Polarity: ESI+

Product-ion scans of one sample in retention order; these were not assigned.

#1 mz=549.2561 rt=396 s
246.989	0.17
285.006	0.15
289.127	0.14
401.032	0.17
405.324	0.14
417.328	0.13
457.207	0.37
475.217	1.00
476.224	0.20
477.226	0.14
482.824	0.13
485.340	0.14
493.227	0.15
547.384	0.23

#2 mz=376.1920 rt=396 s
153.017	0.30
194.917	0.28
207.070	0.27
236.904	0.31
250.939	0.41
276.893	1.00
293.884	0.29
294.907	0.34
295.897	0.29
308.272	0.28
310.919	0.50
312.911	0.45
357.088	0.33
359.891	0.30

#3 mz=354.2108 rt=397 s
131.052	0.45
135.047	1.00
136.935	0.49
145.104	0.47
159.126	0.45
183.104	0.46
184.975	0.44
202.924	0.49
204.080	0.47
261.940	0.55
276.890	0.51
297.906	0.52
306.908	0.55
320.894	0.49

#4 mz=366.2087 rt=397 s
128.048	0.52
146.026	0.54
170.075	0.58
194.911	0.75
255.990	0.58
257.169	0.63
266.882	0.58
267.933	0.56
280.912	0.60
321.387	0.62
323.155	0.55
327.192	0.82
348.925	0.59
366.207	1.00

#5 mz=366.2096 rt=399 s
107.085	0.35
111.072	0.29
131.090	0.26
139.015	0.30
157.051	0.27
188.923	0.28
231.079	0.26
232.101	0.26
260.911	0.28
278.163	0.32
283.925	0.27
334.370	0.34
335.142	0.26
366.206	1.00

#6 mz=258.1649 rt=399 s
98.976	0.41
133.984	0.48
146.920	0.48
148.953	0.41
158.083	0.41
182.942	0.43
188.068	0.43
189.103	0.45
195.952	0.45
200.927	0.48
216.930	0.52
234.944	1.00
236.951	0.82
252.949	0.62

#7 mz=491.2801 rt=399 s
150.130	1.00
155.009	0.27
176.995	0.69
195.006	0.57
251.035	0.70
252.035	0.22
353.294	0.31
371.206	0.23
379.241	0.22
397.481	0.23
403.047	0.20
425.063	0.22
443.795	0.20
491.275	0.30

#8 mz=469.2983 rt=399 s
98.986	0.38
109.101	0.16
111.080	0.17
123.120	0.21
155.013	1.00
156.017	0.27
173.025	0.16
229.047	0.26
246.995	0.15
372.885	0.18
423.270	0.19
428.190	0.31
434.275	0.16
467.149	0.15

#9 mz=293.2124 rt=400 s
107.087	0.36
109.100	0.37
121.045	0.45
136.930	1.00
137.054	0.34
149.096	0.37
154.946	0.60
158.081	0.34
194.919	0.36
197.879	0.35
224.887	0.40
226.900	0.35
230.159	0.35
273.131	0.50

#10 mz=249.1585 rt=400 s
107.088	0.59
109.102	0.58
114.038	0.62
130.046	0.55
134.055	0.56
143.059	0.77
148.070	0.60
164.080	0.65
169.088	0.58
178.108	0.60
182.939	0.58
190.925	0.59
191.109	0.58
204.142	1.00

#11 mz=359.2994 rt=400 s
95.086	0.35
97.066	0.12
107.087	0.50
109.102	0.26
121.104	0.45
135.118	1.00
149.135	0.30
161.134	0.15
163.149	0.17
165.131	0.12
177.132	0.17
189.167	0.18
231.213	0.12
263.203	0.12

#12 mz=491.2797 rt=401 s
150.130	0.59
176.992	1.00
177.167	0.30
195.003	0.73
220.935	0.32
221.104	0.38
233.933	0.38
251.028	0.51
252.033	0.46
254.124	0.31
374.081	0.33
379.892	0.31
399.221	0.37
488.382	0.54
